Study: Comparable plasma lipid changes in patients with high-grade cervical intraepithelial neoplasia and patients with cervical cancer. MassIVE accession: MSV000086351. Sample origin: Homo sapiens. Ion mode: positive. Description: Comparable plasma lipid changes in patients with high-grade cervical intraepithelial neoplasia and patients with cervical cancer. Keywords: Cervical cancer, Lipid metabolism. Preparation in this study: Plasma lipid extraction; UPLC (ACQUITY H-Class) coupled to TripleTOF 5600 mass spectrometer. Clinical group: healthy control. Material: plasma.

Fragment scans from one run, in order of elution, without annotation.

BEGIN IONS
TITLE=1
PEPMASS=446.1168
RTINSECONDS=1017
446.1227 100
446.1107 61
430.0888 39
342.0070 61
59.0729 39
59.0642 39
59.0599 20
END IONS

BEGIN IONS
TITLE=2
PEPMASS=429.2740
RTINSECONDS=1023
429.2783 40
429.2725 100
371.1604 13
341.0207 13
220.9474 13
59.0590 13
END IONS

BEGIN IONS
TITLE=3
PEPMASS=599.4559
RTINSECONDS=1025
599.4991 37
599.4783 44
599.4645 81
599.4576 63
599.4437 63
599.4230 44
599.4161 37
599.3987 69
599.3884 100
599.3780 76
599.3434 31
599.3054 19
599.2535 26
599.1670 26
END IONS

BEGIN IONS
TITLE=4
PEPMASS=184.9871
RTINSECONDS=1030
184.9900 72
184.9843 100
166.9835 28
143.9632 28
142.9681 44
124.9604 28
84.0825 58
81.0413 28
END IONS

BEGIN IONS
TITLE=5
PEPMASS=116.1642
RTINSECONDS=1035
74.0979 100
72.0855 6
72.0795 4
END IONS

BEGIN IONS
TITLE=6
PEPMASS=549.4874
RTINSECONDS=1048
549.4821 100
540.9015 84
489.2405 48
END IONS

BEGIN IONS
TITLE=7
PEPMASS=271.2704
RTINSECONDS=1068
271.3282 10
271.2723 30
271.2583 100
271.2514 30
271.2281 15
271.2165 10
271.1676 10
271.1606 25
271.1560 15
271.1490 30
271.1443 15
271.1071 10
271.0722 5
271.0559 10
271.0001 10
END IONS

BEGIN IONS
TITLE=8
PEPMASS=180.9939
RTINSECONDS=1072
180.9919 25
163.9957 22
139.9970 100
139.9936 53
122.9799 29
122.9705 80
122.9642 18
END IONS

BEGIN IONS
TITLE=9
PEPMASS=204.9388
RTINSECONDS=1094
204.9363 35
164.9230 15
162.9818 5
160.9607 5
149.0264 65
149.0212 100
149.0178 55
100.9346 5
57.0672 5
END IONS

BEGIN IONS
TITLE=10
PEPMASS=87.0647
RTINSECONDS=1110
87.0636 100
69.0674 16
59.0557 50
59.0492 32
END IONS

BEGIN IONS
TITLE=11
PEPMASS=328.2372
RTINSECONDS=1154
328.2376 48
328.2325 100
311.2563 100
283.1696 48
283.1649 32
252.0068 65
251.9978 32
250.9985 32
175.9933 48
173.0925 32
END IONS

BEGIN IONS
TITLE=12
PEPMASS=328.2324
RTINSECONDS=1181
328.2281 100
311.2720 58
311.2445 58
283.1679 58
279.2325 58
252.0163 38
251.9984 58
251.9939 38
183.1482 38
175.9955 58
END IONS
